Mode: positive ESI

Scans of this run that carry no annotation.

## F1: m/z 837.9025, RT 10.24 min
173.0783(30.00) | 364.2323(13.08) | 453.3225(14.62) | 726.5118(17.32) | 730.5114(14.23) | 736.5424(13.47) | 741.1787(26.15) | 783.5939(13.47) | 784.5319(23.46) | 789.1982(24.24) | 818.5323(23.46) | 833.5699(46.91) | 833.7568(18.47) | 833.8933(53.09) | 834.2240(15.77) | 834.5895(34.99) | 834.9126(16.54) | 835.0786(18.08) | 835.5636(18.47) | 836.2463(16.54) | 836.3252(14.62) | 837.9050(100.00)

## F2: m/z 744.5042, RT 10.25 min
108.0871(1.75) | 115.0755(1.75) | 395.2607(1.55) | 487.3175(2.00) | 679.4701(2.13) | 725.4874(3.27) | 725.8370(6.16) | 735.9448(1.59) | 739.9983(2.06) | 740.1655(6.60) | 740.3209(2.51) | 740.5054(68.99) | 740.8385(100.00) | 741.0881(2.60) | 741.1736(63.33) | 741.2881(3.17) | 741.3975(2.03) | 741.5043(25.71) | 741.8455(8.53) | 742.0260(2.22) | 742.8766(2.13) | 744.5046(8.34)

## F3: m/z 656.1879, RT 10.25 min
99.0820(14.61) | 115.0739(8.76) | 230.1461(10.71) | 261.1686(17.86) | 279.0500(10.39) | 409.2555(9.09) | 491.3149(9.09) | 495.3084(9.74) | 509.9998(13.64) | 538.2538(9.09) | 608.4080(10.06) | 623.4421(10.39) | 631.4509(12.66) | 640.9230(9.42) | 652.9192(10.39) | 652.9530(12.66) | 653.1222(25.32) | 653.3813(14.28) | 653.4865(15.91) | 653.9719(17.21) | 654.1105(10.71) | 656.1902(100.00)

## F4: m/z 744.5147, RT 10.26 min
306.2107(2.42) | 387.2389(1.99) | 661.4482(1.84) | 700.9598(2.48) | 725.4936(6.96) | 725.8331(5.83) | 726.1550(4.23) | 737.4916(1.87) | 740.1740(7.42) | 740.5042(83.06) | 740.6376(2.64) | 740.7423(2.02) | 740.8401(100.00) | 741.1724(79.59) | 741.3625(2.18) | 741.4144(1.90) | 741.5112(33.18) | 741.8404(13.06) | 742.1758(6.44) | 742.5134(3.19) | 742.7568(2.85) | 744.5059(8.19)

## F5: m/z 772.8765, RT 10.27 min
197.1131(9.11) | 315.8795(9.31) | 395.2674(9.90) | 415.2665(10.10) | 547.3130(7.92) | 598.3920(7.92) | 603.4064(8.72) | 653.4344(8.12) | 677.4383(7.72) | 733.4776(8.32) | 744.1664(10.10) | 749.8776(8.32) | 754.8412(10.69) | 768.8377(17.22) | 769.0204(11.68) | 769.1894(37.82) | 769.5244(97.80) | 769.8600(100.00) | 770.1932(53.47) | 770.5297(28.91) | 771.2672(12.08) | 772.8839(12.28)

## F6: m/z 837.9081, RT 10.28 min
173.0779(14.15) | 175.1340(5.82) | 233.1750(5.42) | 384.2542(6.48) | 407.9233(5.55) | 612.4135(8.73) | 740.8289(6.61) | 759.8644(7.27) | 774.5302(8.07) | 789.1868(12.30) | 818.2249(6.22) | 833.5662(16.14) | 833.9081(10.45) | 834.0939(9.65) | 834.2575(13.49) | 835.0775(11.51) | 835.5645(11.24) | 835.6124(5.55) | 835.9106(5.55) | 836.0764(10.45) | 836.2547(6.08) | 837.9012(100.00)

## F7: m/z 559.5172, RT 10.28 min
107.0847(4.51) | 138.0621(3.34) | 179.9058(2.84) | 227.1197(3.17) | 256.9657(3.34) | 272.0784(3.67) | 305.1015(2.84) | 307.0768(3.51) | 327.2081(3.67) | 338.9940(4.01) | 388.9872(3.34) | 389.1130(4.34) | 394.0312(5.18) | 404.7887(3.51) | 418.2518(3.84) | 491.2596(4.51) | 494.9870(3.34) | 516.1952(3.34) | 518.0020(3.84) | 557.2764(4.51) | 557.4855(6.01) | 559.5202(100.00)

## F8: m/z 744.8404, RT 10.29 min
195.8044(5.33) | 233.1701(4.82) | 302.2134(7.58) | 408.0706(4.82) | 431.2786(8.30) | 445.2744(5.43) | 725.5001(22.34) | 725.8298(23.25) | 726.1669(11.47) | 726.4654(5.33) | 740.1572(4.92) | 740.5050(17.00) | 740.5872(5.74) | 740.8383(78.47) | 741.0167(5.12) | 741.1738(100.00) | 741.5087(54.49) | 741.8481(9.94) | 742.1760(5.53) | 742.5206(11.78) | 742.8280(8.71) | 744.8442(24.49)

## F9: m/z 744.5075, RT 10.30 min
87.0442(3.82) | 365.1420(2.63) | 487.3192(2.42) | 505.3252(3.44) | 725.4929(7.74) | 725.8325(5.22) | 726.1657(7.90) | 737.4941(2.47) | 740.1696(12.74) | 740.5058(82.76) | 740.5983(2.69) | 740.7527(4.30) | 740.8411(100.00) | 740.9471(3.28) | 741.1744(76.76) | 741.5112(34.74) | 741.8383(10.64) | 742.2375(3.28) | 742.5652(2.53) | 742.8348(3.23) | 742.9009(3.66) | 744.5084(35.06)

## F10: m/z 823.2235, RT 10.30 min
176.7881(6.53) | 435.2682(6.70) | 619.4028(6.87) | 725.5045(8.76) | 726.1717(8.76) | 740.1697(8.42) | 745.1837(6.36) | 754.5275(7.39) | 774.5325(7.39) | 802.8572(12.71) | 803.5413(11.69) | 803.8751(10.14) | 804.5275(7.39) | 817.5724(9.28) | 818.5601(7.90) | 818.8853(40.04) | 819.2158(37.29) | 819.5570(31.43) | 819.8822(10.31) | 821.2015(10.66) | 821.6068(11.17) | 823.2299(100.00)

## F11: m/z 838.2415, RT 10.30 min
115.0762(11.67) | 132.9853(15.15) | 264.1979(11.99) | 322.2692(10.73) | 438.3059(13.26) | 585.7193(12.31) | 704.6631(12.31) | 714.9998(13.57) | 725.8318(15.77) | 741.1660(15.15) | 741.5096(9.78) | 789.2015(28.71) | 803.8896(12.93) | 808.5797(10.41) | 833.8844(9.78) | 834.5466(19.88) | 835.0903(25.56) | 835.3044(10.10) | 835.5870(11.99) | 835.9086(12.93) | 836.2719(20.51) | 838.2415(100.00)

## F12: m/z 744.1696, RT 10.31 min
117.0924(1.47) | 186.1248(1.47) | 496.8305(1.84) | 667.2866(1.64) | 689.0217(1.74) | 725.4951(6.39) | 725.8298(4.59) | 725.8835(1.54) | 726.1596(4.06) | 726.4960(1.61) | 737.5156(1.54) | 740.1720(36.38) | 740.5059(100.00) | 740.8374(89.16) | 741.1750(40.09) | 741.5058(14.36) | 741.8408(9.14) | 741.8986(2.10) | 742.0223(1.54) | 742.1753(1.84) | 742.2255(2.59) | 744.1707(8.98)

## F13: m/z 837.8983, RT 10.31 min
173.0780(11.79) | 383.9261(4.87) | 453.8056(5.51) | 571.0556(9.36) | 670.4564(5.64) | 725.8320(5.77) | 726.1564(6.41) | 778.1993(5.77) | 778.8423(5.38) | 779.5274(8.72) | 783.5402(6.79) | 788.8740(12.56) | 789.2170(6.28) | 818.5548(8.20) | 833.5699(15.38) | 833.8722(7.95) | 834.5555(5.00) | 835.1025(6.92) | 835.9122(7.95) | 836.0831(7.05) | 836.2455(7.43) | 837.9001(100.00)

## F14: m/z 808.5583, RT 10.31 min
234.9847(11.49) | 559.5190(9.53) | 755.1727(9.53) | 755.5325(11.00) | 759.8467(13.94) | 788.8640(23.47) | 789.2092(18.58) | 790.5459(10.27) | 803.8837(13.45) | 804.2101(38.38) | 804.4738(12.72) | 804.5483(81.64) | 804.6252(10.02) | 804.8684(49.15) | 805.0526(10.27) | 805.2114(17.85) | 805.5546(33.25) | 805.8691(15.65) | 806.0767(9.53) | 806.5740(45.73) | 807.0438(9.53) | 808.5544(100.00)

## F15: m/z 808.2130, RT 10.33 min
111.0646(6.79) | 315.1745(7.13) | 389.2305(6.62) | 619.3981(6.45) | 749.8481(9.68) | 755.5564(11.04) | 768.0472(6.79) | 788.8654(9.68) | 789.2064(10.86) | 803.5318(7.81) | 803.8849(46.51) | 804.2109(100.00) | 804.2875(7.81) | 804.5461(79.79) | 804.8908(32.59) | 805.1851(12.05) | 805.2323(9.84) | 805.5662(16.98) | 805.7487(8.83) | 805.8990(8.66) | 806.5782(12.56) | 808.2125(62.30)

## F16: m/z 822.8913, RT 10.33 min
173.0931(10.87) | 311.8904(10.87) | 675.5248(10.87) | 753.8513(10.87) | 755.1828(10.60) | 763.8257(13.04) | 787.8016(11.41) | 800.6071(12.77) | 803.8781(24.20) | 818.5481(22.01) | 818.8951(100.00) | 819.0107(13.04) | 819.2238(39.68) | 819.4049(11.69) | 819.5604(38.32) | 819.8891(14.14) | 819.9926(10.60) | 820.0657(19.02) | 820.5562(10.87) | 821.1028(13.59) | 821.2432(12.23) | 822.8909(95.94)

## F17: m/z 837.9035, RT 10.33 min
173.0805(12.66) | 341.2250(6.41) | 465.9748(5.61) | 467.3131(6.25) | 583.9057(8.33) | 725.4893(16.19) | 725.8377(8.97) | 740.5006(9.78) | 744.8368(7.37) | 759.4837(6.09) | 778.8826(5.77) | 783.8824(6.57) | 833.5649(10.89) | 833.9023(15.06) | 834.2318(8.01) | 834.5942(12.18) | 835.0879(8.50) | 835.2408(6.25) | 835.5843(13.78) | 836.0963(6.41) | 836.2526(8.81) | 837.9028(100.00)

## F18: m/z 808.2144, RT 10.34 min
430.2933(6.12) | 467.2931(6.88) | 503.3185(6.31) | 608.4006(8.41) | 707.8735(6.31) | 726.1757(6.69) | 759.8593(8.22) | 765.4937(11.28) | 788.8656(17.97) | 789.1800(8.41) | 789.5513(15.30) | 795.4872(9.37) | 803.5276(6.88) | 803.8776(44.56) | 804.0632(7.84) | 804.2148(100.00) | 804.5497(98.10) | 804.8814(41.31) | 805.2229(13.57) | 805.8839(13.57) | 806.5699(26.76) | 808.2103(78.96)

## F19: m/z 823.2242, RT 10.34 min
178.9016(5.77) | 351.2207(6.68) | 367.4286(6.07) | 409.2507(5.62) | 598.3966(5.31) | 725.4777(5.77) | 725.8344(6.83) | 726.1501(7.74) | 745.8201(5.16) | 792.1909(5.31) | 798.5015(5.62) | 801.7976(5.31) | 804.2373(7.43) | 818.8010(6.07) | 818.8800(12.14) | 819.2295(28.37) | 819.5654(20.94) | 819.8505(5.77) | 820.0707(14.56) | 820.2184(5.77) | 821.5808(7.59) | 823.2292(100.00)

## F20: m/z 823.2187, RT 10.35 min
115.0741(5.98) | 380.2432(5.81) | 483.3282(6.62) | 725.4961(7.59) | 725.8336(7.59) | 726.5182(6.94) | 730.7953(5.81) | 759.5225(11.63) | 774.1823(7.92) | 774.8532(14.05) | 778.8757(5.81) | 803.8743(6.78) | 804.2120(6.46) | 818.9034(7.10) | 819.2117(17.44) | 819.5679(9.37) | 819.8952(9.21) | 820.0762(18.73) | 820.2371(6.30) | 820.5725(11.31) | 821.5799(6.14) | 823.2193(100.00)

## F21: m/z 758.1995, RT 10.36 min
117.0901(20.75) | 157.1235(16.22) | 217.0993(18.87) | 228.8151(24.90) | 321.2178(16.22) | 344.2114(15.10) | 389.2406(15.47) | 518.3427(15.10) | 597.9194(14.34) | 717.9172(16.22) | 754.5237(30.93) | 754.8450(86.82) | 754.9987(20.75) | 755.1837(100.00) | 755.5175(89.79) | 755.8519(58.89) | 756.1827(33.20) | 756.5146(22.64)

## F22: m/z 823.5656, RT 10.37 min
101.0973(7.57) | 157.1231(5.55) | 343.9127(5.30) | 438.2889(7.69) | 669.4553(5.30) | 727.1557(5.80) | 774.1987(8.07) | 774.5228(9.71) | 774.8638(5.55) | 789.2050(5.42) | 789.5536(5.42) | 789.8543(6.05) | 803.8721(8.19) | 804.2205(6.43) | 819.2336(9.46) | 819.5674(19.30) | 820.5486(14.88) | 821.0880(7.69) | 821.2413(7.31) | 821.5606(22.95) | 821.9065(14.25) | 823.5608(100.00)

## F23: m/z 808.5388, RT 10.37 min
175.1323(9.85) | 380.2611(13.34) | 511.8261(12.18) | 553.8481(10.73) | 665.4750(11.30) | 725.5225(11.60) | 726.1799(20.57) | 735.4747(11.01) | 746.8785(11.01) | 754.8481(12.18) | 755.1813(11.01) | 759.5338(28.12) | 788.8563(17.97) | 789.1953(31.59) | 789.5279(14.21) | 803.8803(11.01) | 804.2136(48.70) | 804.5491(100.00) | 804.8815(41.44) | 804.9327(11.30) | 805.2125(17.40) | 806.5590(28.12)

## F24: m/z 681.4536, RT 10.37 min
117.0929(33.15) | 247.8306(18.78) | 285.1253(17.13) | 322.2216(17.13) | 344.8989(18.23) | 351.2349(17.13) | 387.2185(18.23) | 423.1735(17.13) | 425.7618(17.67) | 524.8432(18.23) | 525.8304(17.13) | 584.3805(18.78) | 605.7172(20.43) | 623.8801(18.78) | 626.2880(19.33) | 635.2667(17.13) | 668.1192(21.55) | 678.1938(38.10) | 678.4548(56.90) | 678.9713(25.40) | 679.4550(34.80) | 681.4587(100.00)

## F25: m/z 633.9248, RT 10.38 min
115.0761(11.73) | 144.9928(11.73) | 204.9709(11.73) | 245.1311(11.73) | 248.1637(14.78) | 255.0447(12.17) | 261.0131(11.30) | 277.2174(15.21) | 281.8507(13.91) | 283.1815(10.87) | 371.2617(16.51) | 395.9125(12.60) | 424.2734(21.29) | 468.8029(13.03) | 533.3528(19.56) | 626.4226(20.87) | 630.4493(52.58) | 631.4660(22.60) | 631.5735(17.39) | 631.9592(28.69) | 632.1071(18.69) | 633.9187(100.00)

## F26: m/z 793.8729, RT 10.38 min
117.0881(13.61) | 233.1785(15.09) | 389.2573(14.20) | 608.4062(12.13) | 680.4681(15.09) | 735.1655(12.13) | 735.5035(15.98) | 735.8411(11.54) | 738.8903(13.61) | 744.8467(20.71) | 757.7493(13.32) | 759.4891(11.84) | 774.1978(23.38) | 774.5308(32.86) | 774.8708(12.13) | 789.5388(75.48) | 789.8651(87.26) | 790.2024(100.00) | 790.5161(19.23) | 791.1926(14.50) | 791.5510(21.01) | 793.8698(79.88)

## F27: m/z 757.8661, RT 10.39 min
273.1682(23.18) | 331.2913(18.64) | 409.2628(19.09) | 458.2845(19.54) | 460.3129(23.18) | 487.3224(20.00) | 518.3502(21.81) | 692.9634(18.64) | 725.4908(18.64) | 725.8165(19.09) | 753.5170(20.46) | 754.5029(39.99) | 754.5775(28.64) | 754.8448(79.54) | 754.9602(24.55) | 755.1806(100.00) | 755.4229(22.28) | 755.5179(93.65) | 755.8425(30.44) | 756.0339(56.35) | 756.1890(31.81) | 757.8700(35.01)

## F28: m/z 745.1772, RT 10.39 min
99.0826(5.38) | 108.0863(4.86) | 115.0745(3.19) | 117.0887(3.08) | 233.1756(4.34) | 325.2213(3.71) | 387.2313(3.29) | 437.2829(3.08) | 467.3030(3.24) | 725.4965(12.54) | 725.8318(10.72) | 726.1693(5.23) | 726.8303(4.70) | 740.8380(4.70) | 741.1759(17.57) | 741.5032(16.36) | 741.8455(7.52) | 742.1802(4.02) | 743.1897(6.27) | 743.2292(5.75) | 743.5123(8.78) | 745.1771(100.00)

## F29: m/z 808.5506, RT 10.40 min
215.1597(4.74) | 271.1288(4.74) | 431.7823(4.61) | 458.2888(5.69) | 749.4941(6.23) | 759.5186(5.83) | 760.2005(8.94) | 767.5267(4.88) | 788.8575(14.37) | 789.5360(6.51) | 789.8551(5.83) | 790.8686(4.88) | 804.2083(18.70) | 804.5479(25.34) | 804.8825(13.28) | 805.0550(5.42) | 805.2408(5.83) | 805.5587(9.89) | 805.8989(8.54) | 806.5749(15.31) | 806.8936(15.17) | 808.5502(100.00)

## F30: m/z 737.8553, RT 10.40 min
99.0787(24.73) | 157.1203(20.73) | 233.1639(15.64) | 305.8669(16.37) | 322.7173(15.64) | 364.2817(15.27) | 371.2450(20.00) | 408.7677(16.72) | 496.3317(29.44) | 554.3733(17.46) | 574.3853(20.73) | 603.4081(21.09) | 671.4650(14.90) | 732.8375(17.09) | 734.0158(31.27) | 734.1572(16.00) | 734.8314(34.91) | 734.9117(20.36) | 735.1569(100.00) | 735.5114(82.57) | 735.8248(34.55) | 736.2393(25.46)

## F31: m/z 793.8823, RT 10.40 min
267.1785(8.30) | 292.1568(11.41) | 496.2971(9.13) | 606.8719(8.71) | 725.8266(8.92) | 740.5045(19.92) | 745.5212(12.65) | 774.1998(20.74) | 774.5164(16.39) | 774.8611(16.18) | 789.2176(8.09) | 789.5344(53.31) | 789.8740(76.55) | 790.2084(48.13) | 790.5430(11.20) | 791.1020(10.58) | 791.5249(10.79) | 791.5822(9.54) | 791.7582(8.09) | 791.8322(8.71) | 792.0509(9.34) | 793.8710(100.00)

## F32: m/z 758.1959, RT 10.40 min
87.0456(37.92) | 137.1028(44.43) | 371.2327(26.15) | 467.2978(28.10) | 496.3347(29.42) | 621.4231(26.81) | 669.4361(28.76) | 677.4524(26.81) | 679.4672(39.87) | 722.1355(27.44) | 737.5278(27.44) | 746.0814(26.15) | 754.1938(41.82) | 754.5020(38.57) | 754.7390(35.94) | 754.8431(64.70) | 755.1785(100.00) | 755.5294(62.11) | 755.8588(38.57) | 756.0411(33.98) | 758.2026(67.33)

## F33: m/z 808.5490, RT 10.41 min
137.1070(6.16) | 165.1001(2.66) | 447.2888(2.80) | 641.5239(2.73) | 759.5165(5.39) | 759.8589(4.69) | 760.1895(2.94) | 762.7660(2.80) | 780.2632(2.87) | 788.8632(3.43) | 789.1895(4.90) | 803.8804(3.22) | 804.2088(9.38) | 804.5424(9.66) | 804.7316(2.80) | 804.8769(5.53) | 805.2161(3.36) | 805.8847(4.13) | 806.0706(4.69) | 806.5602(10.08) | 806.8922(3.71) | 808.5495(100.00)

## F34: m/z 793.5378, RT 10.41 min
373.3889(5.61) | 389.2478(5.76) | 411.9908(5.32) | 438.7836(7.24) | 456.3271(5.32) | 625.4615(5.76) | 712.5220(5.91) | 769.5178(6.79) | 774.1993(12.41) | 774.8683(10.49) | 781.5144(7.09) | 789.1943(20.09) | 789.4332(6.65) | 789.5427(100.00) | 789.8728(45.19) | 790.2042(20.24) | 790.5587(17.72) | 790.8727(10.05) | 791.2831(5.76) | 791.5599(9.31) | 791.8719(9.16) | 793.5380(38.99)

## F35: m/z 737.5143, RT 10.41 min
390.2440(15.75) | 409.2664(28.74) | 437.7850(16.14) | 438.2859(25.59) | 445.2914(27.95) | 447.2929(28.34) | 448.2874(17.32) | 466.3020(26.78) | 496.8313(18.51) | 554.3585(24.41) | 563.3724(29.13) | 610.4144(17.32) | 648.4898(17.71) | 680.4614(16.14) | 734.0394(45.26) | 734.5388(16.54) | 734.8253(100.00) | 735.0356(24.41) | 735.1548(60.64) | 735.3082(22.05) | 735.4942(52.73) | 735.8275(49.61)

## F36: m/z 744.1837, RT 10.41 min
99.0813(6.62) | 117.0912(10.13) | 256.9068(7.14) | 313.2092(6.75) | 365.7461(8.96) | 408.7592(6.75) | 692.1261(7.79) | 699.4700(6.10) | 725.4989(10.65) | 725.8372(14.81) | 739.8506(5.84) | 740.1712(38.57) | 740.5063(92.70) | 740.8442(100.00) | 741.0200(5.84) | 741.1737(47.92) | 741.5082(17.66) | 741.8477(6.36) | 742.1772(8.70) | 742.6028(5.84)

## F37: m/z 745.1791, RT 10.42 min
108.0817(2.33) | 117.0915(2.62) | 175.1327(2.69) | 233.1773(2.55) | 267.1796(2.80) | 467.8137(2.55) | 563.3740(2.26) | 679.4542(3.09) | 719.4865(2.66) | 725.4974(12.96) | 725.8308(9.44) | 726.1462(2.23) | 741.1753(10.30) | 741.2398(3.02) | 741.5161(7.11) | 741.8386(5.53) | 742.5304(4.74) | 742.8333(2.55) | 743.1829(4.27) | 743.2411(2.33) | 743.5357(4.52) | 745.1771(100.00)

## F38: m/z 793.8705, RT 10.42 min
313.1992(6.87) | 381.2635(7.03) | 725.8205(7.70) | 740.1710(7.37) | 740.5049(6.70) | 744.8269(6.36) | 759.5124(10.72) | 774.1877(14.73) | 774.5231(17.58) | 774.8536(6.70) | 775.5361(7.20) | 789.5316(23.45) | 789.7121(7.03) | 789.8796(61.30) | 790.1996(22.44) | 790.5392(22.11) | 791.0490(12.06) | 791.2484(7.87) | 791.5449(11.89) | 791.5840(8.38) | 791.8872(8.71) | 793.8737(100.00)

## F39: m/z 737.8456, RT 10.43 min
117.0921(84.31) | 267.1765(47.60) | 389.2522(35.35) | 409.2623(40.13) | 438.2899(42.16) | 466.2931(36.05) | 467.3147(73.43) | 467.8131(51.71) | 496.3290(57.79) | 505.3276(39.44) | 525.3592(44.21) | 612.4166(37.41) | 693.4492(39.44) | 734.0226(76.15) | 734.5292(59.87) | 734.8177(78.23) | 735.1603(100.00) | 735.4936(81.59) | 735.6284(43.52) | 735.7654(51.71) | 735.8177(55.76) | 737.8398(51.71)

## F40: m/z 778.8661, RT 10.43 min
117.0871(3.13) | 481.3028(2.85) | 533.3413(5.14) | 725.4871(8.41) | 725.8349(6.67) | 726.1646(6.67) | 759.5190(12.65) | 759.8568(12.23) | 760.1913(10.57) | 770.4897(2.78) | 770.6174(2.78) | 774.5330(29.17) | 774.8610(100.00) | 775.0473(4.45) | 775.2032(64.55) | 775.5345(34.89) | 775.8770(8.20) | 776.0528(5.42) | 776.1652(3.13) | 776.5472(4.79) | 776.6584(3.48) | 778.8744(14.53)

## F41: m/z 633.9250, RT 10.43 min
211.0815(13.67) | 245.0240(12.39) | 274.1512(11.96) | 293.6859(10.68) | 376.2359(11.11) | 383.0429(21.35) | 404.8654(11.96) | 404.8943(14.52) | 425.1684(11.11) | 460.7953(11.11) | 518.3310(11.11) | 534.8212(11.11) | 548.8631(10.68) | 586.0587(11.11) | 630.4474(32.89) | 630.6807(12.39) | 630.9512(44.43) | 631.4491(30.34) | 631.9631(12.82) | 632.1740(17.52) | 632.3396(11.96) | 633.9247(100.00)

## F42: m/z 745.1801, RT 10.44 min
117.0925(3.00) | 157.1199(1.82) | 305.8682(2.18) | 364.2625(1.62) | 389.2458(1.90) | 467.3101(1.74) | 468.3105(1.71) | 679.4570(1.88) | 725.4977(9.52) | 725.8210(4.06) | 726.1608(4.17) | 738.4990(1.74) | 741.1743(5.07) | 741.3454(1.93) | 741.5010(1.71) | 741.8361(1.76) | 742.2602(1.65) | 742.5151(2.60) | 742.8340(3.39) | 743.1881(4.82) | 743.5176(5.21) | 745.1769(100.00)

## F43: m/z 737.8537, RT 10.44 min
99.0839(42.85) | 117.0878(31.54) | 247.8347(44.65) | 267.1785(44.04) | 306.2065(36.30) | 313.2108(30.96) | 380.2493(47.02) | 400.2651(32.15) | 408.7614(36.30) | 409.2768(30.96) | 447.2970(39.89) | 466.2990(43.46) | 487.3234(33.94) | 496.3325(50.00) | 505.3383(41.06) | 524.3385(54.15) | 525.3504(32.74) | 734.8329(100.00) | 735.0996(39.89) | 735.1633(85.11) | 735.4871(86.91) | 735.8474(46.44)

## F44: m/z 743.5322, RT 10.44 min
117.0942(7.52) | 195.1501(7.86) | 447.2918(8.20) | 603.4067(9.40) | 611.4119(8.37) | 611.8821(7.69) | 619.3991(8.03) | 679.4661(11.45) | 706.2368(7.86) | 725.5028(12.48) | 725.8378(12.99) | 739.5284(9.23) | 739.8252(14.70) | 740.0178(10.42) | 740.1699(93.85) | 740.2637(8.89) | 740.5065(100.00) | 740.7500(12.82) | 740.8414(59.13) | 741.1851(37.08) | 741.4386(8.20) | 741.5117(25.46)

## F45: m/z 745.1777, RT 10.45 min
99.0825(1.70) | 101.0948(1.86) | 117.0918(2.14) | 215.1425(1.45) | 233.1679(1.77) | 244.1660(1.93) | 267.1777(1.61) | 306.2015(1.34) | 325.2159(1.48) | 331.2274(1.50) | 380.2447(1.36) | 408.2596(1.34) | 409.2892(1.36) | 438.2912(1.68) | 441.9715(1.45) | 725.5052(2.68) | 726.1721(1.77) | 737.5086(2.57) | 741.1819(2.93) | 743.1910(3.14) | 743.5201(3.39) | 745.1769(100.00)

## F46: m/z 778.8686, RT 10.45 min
115.0756(4.58) | 331.2279(4.07) | 721.4575(4.58) | 725.5031(10.19) | 725.8305(14.34) | 726.1543(4.92) | 759.5138(8.91) | 759.8502(5.60) | 759.8862(5.01) | 760.8568(3.99) | 774.3702(3.65) | 774.4462(3.56) | 774.5453(19.19) | 774.8621(100.00) | 775.1989(85.55) | 775.3945(4.07) | 775.5261(29.13) | 775.8708(4.33) | 776.0373(6.20) | 776.5533(4.75) | 777.2093(8.32) | 778.8732(27.17)

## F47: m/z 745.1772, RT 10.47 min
99.0810(1.93) | 117.0902(1.95) | 137.1098(1.20) | 175.1345(1.57) | 186.1275(1.32) | 287.1898(1.18) | 325.2245(1.93) | 380.2462(1.36) | 389.2604(1.42) | 487.3271(1.40) | 505.3397(1.47) | 725.4948(2.44) | 725.8212(1.45) | 735.4960(1.22) | 737.5033(2.02) | 738.1871(1.22) | 741.5085(1.40) | 741.8486(1.34) | 742.8602(2.10) | 743.1968(4.54) | 743.5202(6.23) | 745.1767(100.00)

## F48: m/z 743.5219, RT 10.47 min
81.0307(9.89) | 247.8321(15.73) | 438.3041(9.44) | 505.3409(11.24) | 564.3709(11.01) | 604.4009(11.46) | 698.9600(10.56) | 711.6476(10.34) | 719.9476(11.24) | 726.1610(11.69) | 731.7545(11.46) | 737.5107(16.41) | 739.8519(10.78) | 740.0381(9.44) | 740.1749(64.70) | 740.2442(15.28) | 740.5046(89.21) | 740.6885(13.93) | 740.8406(100.00) | 741.1738(47.63) | 741.5096(24.72) | 741.8348(11.01)

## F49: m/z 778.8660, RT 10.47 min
137.1146(4.98) | 175.1425(5.56) | 233.1728(5.56) | 259.0103(4.98) | 582.3881(4.98) | 724.1631(4.29) | 725.4910(11.36) | 725.8264(15.76) | 744.8352(4.52) | 759.5167(12.87) | 759.8510(9.85) | 760.1938(15.41) | 774.4690(4.52) | 774.5263(41.36) | 774.8680(100.00) | 775.0098(5.10) | 775.1971(79.74) | 775.2701(4.52) | 775.5382(23.63) | 775.8514(18.31) | 776.5453(11.58) | 778.8616(33.37)

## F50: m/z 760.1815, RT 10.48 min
87.0455(2.12) | 197.1151(1.49) | 301.2009(1.70) | 371.2462(2.00) | 417.2896(1.46) | 431.2961(1.49) | 489.8167(1.64) | 525.3540(2.00) | 679.4599(1.49) | 752.8564(1.43) | 756.5448(1.52) | 757.5430(1.70) | 757.8597(4.73) | 757.9290(1.46) | 758.0107(1.85) | 758.1911(6.88) | 758.2610(2.67) | 758.3127(2.00) | 758.5421(2.73) | 760.1875(100.00)

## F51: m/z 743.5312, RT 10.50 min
173.1145(16.33) | 175.1328(20.92) | 234.1846(12.61) | 364.2729(13.46) | 389.2543(18.91) | 438.2906(15.48) | 467.8016(13.76) | 505.3300(18.91) | 699.4582(12.89) | 703.9707(14.33) | 725.8267(18.05) | 726.1594(18.91) | 737.4777(16.33) | 739.4998(21.20) | 739.9983(33.52) | 740.1666(53.03) | 740.2390(14.90) | 740.3022(15.76) | 740.5009(100.00) | 740.8497(46.14) | 741.1758(30.08) | 741.5015(31.81)
